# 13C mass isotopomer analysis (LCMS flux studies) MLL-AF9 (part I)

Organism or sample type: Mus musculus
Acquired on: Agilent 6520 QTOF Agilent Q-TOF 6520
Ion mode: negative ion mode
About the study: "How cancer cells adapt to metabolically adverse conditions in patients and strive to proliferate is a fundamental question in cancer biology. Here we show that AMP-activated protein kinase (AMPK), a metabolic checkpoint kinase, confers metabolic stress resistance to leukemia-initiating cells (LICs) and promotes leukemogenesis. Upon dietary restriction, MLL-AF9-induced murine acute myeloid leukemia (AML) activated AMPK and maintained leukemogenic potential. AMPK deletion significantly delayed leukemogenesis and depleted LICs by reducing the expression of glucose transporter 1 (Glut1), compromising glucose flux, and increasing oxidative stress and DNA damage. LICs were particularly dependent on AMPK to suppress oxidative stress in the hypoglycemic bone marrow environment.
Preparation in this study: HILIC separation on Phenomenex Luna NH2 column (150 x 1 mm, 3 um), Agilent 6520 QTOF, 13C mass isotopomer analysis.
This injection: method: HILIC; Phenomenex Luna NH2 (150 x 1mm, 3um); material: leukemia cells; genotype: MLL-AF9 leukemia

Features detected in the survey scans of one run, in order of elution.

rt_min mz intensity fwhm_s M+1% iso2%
15.83 408.023 1.6e3 12 - -
15.83 457.950 1.4e3 12 - -
15.83 518.062 1.4e3 7 - -
15.84 419.986 3.7e3 10 26 40
15.84 653.138 3.1e3 8 33 -
15.84 728.343 2.5e3 8 75 -
15.84 455.955 1.9e3 10 - -
15.84 243.062 1.4e3 7 - -
15.86 509.121 4.1e3 9 36 -
15.86 1019.252 1.4e3 8 59 -
15.88 509.619 1.7e3 8 - -
15.88 423.026 1.4e3 11 - -
15.89 157.122 2.4e3 275 - -
15.89 304.065 2.1e3 10 - -
15.89 450.026 1.2e3 5 - -
15.91 266.032 3.5e3 12 - -
15.91 115.003 2.2e3 13 - -
15.93 318.081 1.5e3 7 - -
15.94 948.400 4.1e3 8 50 22
15.94 668.789 3.0e3 9 71 -
15.94 132.867 2.7e3 82 - -
15.94 286.913 1.3e3 10 - -
15.96 601.320 4.7e3 7 35 -
15.96 487.279 2.7e3 94 - -
15.96 336.897 2.0e3 22 - -
15.96 271.155 1.9e3 60 - -
15.98 232.923 4.6e3 25 - -
15.98 472.242 1.4e3 9 - -
15.98 289.082 1.4e3 18 - -
15.98 1104.541 1.3e3 8 57 -
15.98 665.305 1.3e3 13 - -
15.99 443.130 5.5e3 21 34 -
15.99 458.186 4.5e3 8 34 -
15.99 519.109 4.5e3 19 41 58
15.99 249.032 4.2e3 22 - -
15.99 312.907 4.1e3 19 - -
15.99 136.935 1.9e3 35 - -
15.99 622.277 1.3e3 10 - -
16.01 208.933 4.9e3 39 - -
16.01 345.089 3.1e3 20 - -
